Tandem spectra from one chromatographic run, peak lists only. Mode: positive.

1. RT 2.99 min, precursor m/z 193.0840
**over 15%** 83.0183,91.0535,95.0831,97.0660,99.0009,107.0722,123.0239,133.9283,135.0017,135.0435,138.0674,148.0643,149.0050,152.9556,162.0607,164.0260,164.9860,169.0339,170.9849,171.0275,171.9409,177.0209,186.9338,193.0865
**up to 15%** 141.9709,146.0255,150.0908

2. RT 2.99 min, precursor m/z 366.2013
**over 15%** 86.0965,115.0572,120.0812,132.1009,133.1003,137.0258,154.0648,156.0671,165.0241,175.1220,201.1222,207.1127,209.0097,217.1063,219.1354,223.0840,235.1110,247.0636,248.0706,280.8968,287.0580,288.2101,305.1149,321.9985,324.1414,349.1428,364.0847,366.2036

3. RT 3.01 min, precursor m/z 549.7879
**over 15%** 548.2866,549.7915
**up to 15%** 98.0955,110.0701,125.1073,141.1002,170.0591,180.0860,198.0857,208.0665,217.0140,277.0203,286.1741,291.1123,294.1902,296.1675,310.1367,337.0772,357.2229,374.0191,442.7527,464.1315,472.9586,478.2616,496.4582,507.7589,513.2759,514.0985

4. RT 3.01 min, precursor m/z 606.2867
**over 15%** 136.0752,196.0760,201.1214,205.1290,239.0407,244.1184,280.0511,308.1609,310.1904,365.8827,409.1840,458.0186,486.3032,529.8634,584.0263,603.7917,606.2876
**up to 15%** 102.0514,143.1147,213.9292,249.0740,278.0512,302.0972,500.0323,522.2968,563.8135,566.5550,588.9592

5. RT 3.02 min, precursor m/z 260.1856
**over 15%** 85.0266,260.1868
**up to 15%** 81.0703,91.0277,97.0654,109.0996,112.0814,131.0717,142.0955,145.0515,163.9746,168.9776,178.9971,180.9949,189.0873,191.0632,193.1398,201.1100,203.0380,207.1458,211.1416,218.0523,219.0517,223.0764,225.1386,242.1791,243.0486,243.1219

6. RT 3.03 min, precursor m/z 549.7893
**over 15%** 87.0986,110.0705,129.1001,167.9372,173.0535,176.8183,203.1004,205.0940,231.9715,248.0864,249.1201,262.0097,272.1277,296.1489,299.1009,321.9209,368.2478,375.1607,397.7192,403.0061,426.9449,454.1025,465.7137,466.7231,479.1691,511.0128,526.5110,549.7874

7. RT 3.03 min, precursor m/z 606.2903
**over 15%** 120.0856,126.0906,160.0378,162.0274,175.1175,182.0809,187.0716,194.1305,202.1021,241.0304,275.1382,292.9982,324.1230,326.9712,331.2002,371.2032,441.2217,476.8167,490.5641,511.2662,532.3164,536.0540,562.2932,575.2936,600.0737,603.7781,604.2861,606.2910

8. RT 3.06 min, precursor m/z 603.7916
**over 15%** 120.0798,130.0670,152.0819,154.0865,157.0990,173.0879,180.0786,181.0975,207.1022,241.1225,249.1164,267.1478,284.0924,314.1428,351.1324,352.1911,355.2153,369.1981,411.1770,445.2548,481.3907,500.7361,535.2866,562.2999,574.2881,575.2800,575.3287,603.7971

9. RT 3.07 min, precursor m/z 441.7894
**over 15%** 195.0787,202.1097,216.1230,251.0563,275.0838,299.1404,339.2184,345.0812,355.1979,384.1141,441.7866
**up to 15%** 82.9432,130.0464,145.0490,147.9811,152.0814,162.0553,163.0751,211.0880,227.1217,252.1343,255.1257,270.1636,301.9787,324.9908,381.2392,388.1353,415.1766

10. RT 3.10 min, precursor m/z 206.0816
**over 15%** 98.9860,118.0623,130.0606,144.9882,146.0583,160.0814,188.0712,206.0827
**up to 15%** 100.9304,100.9940,106.9923,115.0526,116.9953,120.0866,130.0872,136.9529,149.0418,149.1410,165.0811,166.0611,171.0469,171.0994,174.0717,176.9883,178.0539,189.0815,194.1104,196.0369

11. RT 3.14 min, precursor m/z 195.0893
**over 15%** 135.0430,138.0672,154.1212,195.0889
**up to 15%** 100.9937,109.9266,113.9814,116.9750,123.0490,125.0567,128.9845,134.0312,135.0788,136.1137,137.0924,138.1001,149.1093,150.0926,155.0614,158.2026,159.9988,163.0419,166.9865,169.1365,172.9798,173.9573,178.0457

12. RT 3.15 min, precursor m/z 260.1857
**over 15%** 85.0288,201.1104,260.1872
**up to 15%** 84.9632,86.0325,99.0806,119.0242,123.0493,125.0220,145.0520,148.0778,150.0429,184.9926,193.0300,199.0426,199.0831,200.9169,202.1113,202.9797,203.0034,215.0806,215.1074,219.0693,223.0472,237.0239,237.2363,240.1248,253.9905

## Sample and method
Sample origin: Homo sapiens
Instrument: maXis 4G
Preparation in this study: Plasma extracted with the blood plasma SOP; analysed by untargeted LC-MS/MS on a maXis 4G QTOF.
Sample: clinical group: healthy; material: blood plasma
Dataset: Nobel twin study blood plasma
Tags: blood, serum, twins, NAFLD, Cirrhosis
